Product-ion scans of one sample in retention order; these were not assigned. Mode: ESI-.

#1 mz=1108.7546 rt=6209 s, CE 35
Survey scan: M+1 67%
339.3409 → 69
452.4637 → 145
694.6359 → 285
1089.6812 → 107
1090.8088 → 1000

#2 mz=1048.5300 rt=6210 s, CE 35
353.2814 → 50
466.4354 → 61
706.6443 → 209
1012.7510 → 150
1030.6309 → 1000

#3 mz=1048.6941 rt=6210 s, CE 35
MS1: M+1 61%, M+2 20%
353.3220 → 79
466.4211 → 61
706.5692 → 226
707.6808 → 112
1012.6503 → 113
1013.6487 → 126
1030.7209 → 1000
1031.6493 → 774

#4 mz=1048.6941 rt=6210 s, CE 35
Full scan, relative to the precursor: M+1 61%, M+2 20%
353.3275 → 46
706.6175 → 73
707.6074 → 171
708.6614 → 66
1013.6328 → 108
1014.6791 → 106
1031.6373 → 1000
1032.7021 → 824

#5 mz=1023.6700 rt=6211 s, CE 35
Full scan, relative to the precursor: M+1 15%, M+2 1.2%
340.2840 → 43
693.6211 → 97
694.5966 → 136
695.5828 → 79
986.6689 → 108
987.6071 → 138
1004.1210 → 121
1004.7260 → 932
1005.6334 → 1000

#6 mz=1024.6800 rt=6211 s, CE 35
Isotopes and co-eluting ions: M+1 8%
694.5604 → 61
695.6845 → 65
696.6811 → 43
988.7283 → 130
1004.3794 → 44
1005.5951 → 420
1006.7087 → 1000

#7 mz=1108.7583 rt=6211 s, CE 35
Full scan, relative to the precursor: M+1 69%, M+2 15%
339.1043 → 256
452.4977 → 198
694.7157 → 261
1087.6398 → 125
1089.7189 → 297
1090.6897 → 1000

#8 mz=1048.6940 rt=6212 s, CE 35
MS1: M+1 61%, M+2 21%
353.2797 → 63
466.5164 → 50
706.5225 → 85
707.6304 → 212
708.6082 → 101
1013.6742 → 115
1014.6454 → 108
1031.6143 → 1000
1032.6819 → 986

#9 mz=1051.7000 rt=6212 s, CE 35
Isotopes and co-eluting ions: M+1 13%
707.6285 → 80
708.6429 → 96
1014.6719 → 112
1015.6440 → 43
1032.6589 → 1000
1033.6505 → 296

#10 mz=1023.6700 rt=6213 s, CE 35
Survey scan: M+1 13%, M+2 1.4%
693.6398 → 58
694.5759 → 91
986.6296 → 120
987.7571 → 56
1004.6228 → 1000
1005.6252 → 428

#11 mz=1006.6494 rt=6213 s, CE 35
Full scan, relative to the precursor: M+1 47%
438.3629 → 50
678.7405 → 165
679.5875 → 230
971.3259 → 102
971.9358 → 54
988.6855 → 282
989.7424 → 1000

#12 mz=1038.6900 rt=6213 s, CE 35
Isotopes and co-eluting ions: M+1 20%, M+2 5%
453.3727 → 42
693.6021 → 72
694.6567 → 152
695.5948 → 158
696.6791 → 49
1001.8879 → 81
1002.8259 → 81
1019.6407 → 1000
1020.7350 → 849

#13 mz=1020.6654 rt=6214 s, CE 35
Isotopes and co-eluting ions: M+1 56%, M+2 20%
679.5388 → 55
692.6285 → 46
693.6213 → 109
694.6503 → 44
985.6063 → 130
986.6841 → 69
1003.6530 → 1000
1004.6157 → 530

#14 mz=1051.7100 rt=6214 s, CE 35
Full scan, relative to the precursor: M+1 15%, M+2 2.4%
708.5524 → 70
709.5789 → 66
1015.6606 → 129
1033.6594 → 1000

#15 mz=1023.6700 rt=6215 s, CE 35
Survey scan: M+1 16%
680.6334 → 73
693.5727 → 61
694.5776 → 69
695.7063 → 42
986.7534 → 105
987.7480 → 93
1004.6404 → 753
1005.6805 → 1000

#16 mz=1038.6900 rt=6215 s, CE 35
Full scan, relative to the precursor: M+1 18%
693.5532 → 40
694.6243 → 62
695.6028 → 98
696.6530 → 59
1002.6727 → 93
1018.7074 → 51
1020.5992 → 1000

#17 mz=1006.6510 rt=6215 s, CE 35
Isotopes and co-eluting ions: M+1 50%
678.5123 → 119
679.5596 → 143
971.7106 → 133
988.6157 → 404
989.6260 → 1000

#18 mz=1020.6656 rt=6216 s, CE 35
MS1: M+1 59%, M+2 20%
678.7179 → 52
679.6348 → 81
693.6479 → 85
985.6299 → 108
986.7449 → 60
1003.6320 → 1000
1004.7249 → 513

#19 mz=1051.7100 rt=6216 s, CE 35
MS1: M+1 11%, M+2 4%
707.6584 → 70
708.6028 → 97
1014.7205 → 107
1032.6895 → 1000
1033.6672 → 308

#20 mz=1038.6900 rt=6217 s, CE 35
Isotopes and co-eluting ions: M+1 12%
453.3804 → 44
693.6002 → 78
694.5787 → 149
695.5883 → 155
696.6305 → 54
1001.7654 → 78
1002.7618 → 102
1019.6428 → 1000
1020.6582 → 997

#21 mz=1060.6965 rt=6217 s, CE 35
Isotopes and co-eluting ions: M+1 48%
339.2249 → 41
452.4878 → 41
718.5785 → 169
1024.6604 → 162
1042.6243 → 1000

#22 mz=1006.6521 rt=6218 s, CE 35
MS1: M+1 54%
438.3039 → 46
665.6985 → 44
678.6398 → 73
679.6643 → 194
971.6711 → 117
988.7439 → 192
989.7014 → 1000

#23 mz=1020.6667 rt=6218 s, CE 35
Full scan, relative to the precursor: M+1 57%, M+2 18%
339.2751 → 50
452.3502 → 54
678.6117 → 163
692.6121 → 81
984.5911 → 140
1002.6233 → 1000

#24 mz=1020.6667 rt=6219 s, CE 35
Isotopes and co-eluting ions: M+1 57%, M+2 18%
339.2658 → 74
452.3734 → 67
678.5878 → 199
679.5562 → 132
692.5818 → 76
693.6682 → 52
984.6266 → 104
985.6411 → 140
1002.6782 → 1000
1003.6326 → 974

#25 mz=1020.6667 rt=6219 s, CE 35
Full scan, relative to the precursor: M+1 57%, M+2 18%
339.2699 → 41
678.5255 → 61
679.5344 → 130
680.5528 → 64
693.6208 → 49
985.6119 → 133
986.6431 → 76
1003.6775 → 1000
1004.6421 → 641

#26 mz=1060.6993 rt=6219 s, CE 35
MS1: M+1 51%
452.3560 → 41
718.5283 → 187
1024.6732 → 143
1042.5901 → 1000

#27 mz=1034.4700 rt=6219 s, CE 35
452.3585 → 58
692.5865 → 300
998.6278 → 122
1016.6011 → 1000

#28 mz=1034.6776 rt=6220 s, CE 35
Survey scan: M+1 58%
452.3887 → 54
692.5372 → 273
998.6479 → 105
1016.5945 → 1000

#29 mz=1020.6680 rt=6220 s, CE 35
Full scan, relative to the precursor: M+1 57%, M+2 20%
339.2955 → 45
452.3826 → 54
678.5565 → 178
692.5856 → 64
984.6179 → 116
1002.6222 → 1000

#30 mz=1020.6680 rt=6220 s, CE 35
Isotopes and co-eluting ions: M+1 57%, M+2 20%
452.4018 → 66
678.6016 → 200
679.5673 → 96
692.6231 → 51
776.4402 → 47
984.6459 → 100
985.6875 → 79
1002.6322 → 1000
1003.6276 → 639

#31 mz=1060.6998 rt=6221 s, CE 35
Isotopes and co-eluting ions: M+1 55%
339.3242 → 40
718.6609 → 182
1024.5753 → 129
1042.6434 → 1000

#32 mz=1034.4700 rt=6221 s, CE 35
452.4230 → 49
692.6573 → 281
998.7041 → 122
1016.6224 → 1000

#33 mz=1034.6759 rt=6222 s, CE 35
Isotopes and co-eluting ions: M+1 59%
452.4437 → 49
692.5728 → 251
998.7037 → 110
1016.6333 → 1000

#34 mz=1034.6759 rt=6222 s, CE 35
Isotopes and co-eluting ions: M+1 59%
452.3806 → 56
692.5891 → 288
693.6429 → 130
998.6770 → 100
999.7377 → 65
1016.6547 → 1000
1017.6238 → 664

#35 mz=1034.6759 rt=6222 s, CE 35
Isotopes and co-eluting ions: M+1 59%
692.5717 → 91
693.6120 → 220
694.6968 → 75
999.5947 → 101
1000.7318 → 64
1017.6555 → 1000
1018.6340 → 652

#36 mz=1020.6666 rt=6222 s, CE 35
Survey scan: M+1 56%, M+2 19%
452.4109 → 58
678.6093 → 192
692.6108 → 47
984.6046 → 126
1002.6326 → 1000

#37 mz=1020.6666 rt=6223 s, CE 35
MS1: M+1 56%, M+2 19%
339.2411 → 46
452.4093 → 54
678.5924 → 203
679.5588 → 80
692.5883 → 48
984.6168 → 117
985.6881 → 78
1002.6495 → 1000
1003.6278 → 640

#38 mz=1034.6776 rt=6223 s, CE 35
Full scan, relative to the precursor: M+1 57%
452.3832 → 48
692.5672 → 257
998.6292 → 109
1016.6379 → 1000

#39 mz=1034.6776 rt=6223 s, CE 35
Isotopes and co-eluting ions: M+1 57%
452.3395 → 57
692.5840 → 260
693.5811 → 118
998.6692 → 103
999.7495 → 63
1016.6438 → 1000
1017.6160 → 579

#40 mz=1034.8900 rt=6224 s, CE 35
452.3979 → 54
692.5803 → 276
998.6782 → 106
1016.6290 → 1000
1017.6023 → 52

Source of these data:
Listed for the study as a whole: food metagenome, blank sample
Acquired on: LTQ-FT (Thermo Fisher Scientific)
Sample: food: Natto; organism: food metagenome
Dataset: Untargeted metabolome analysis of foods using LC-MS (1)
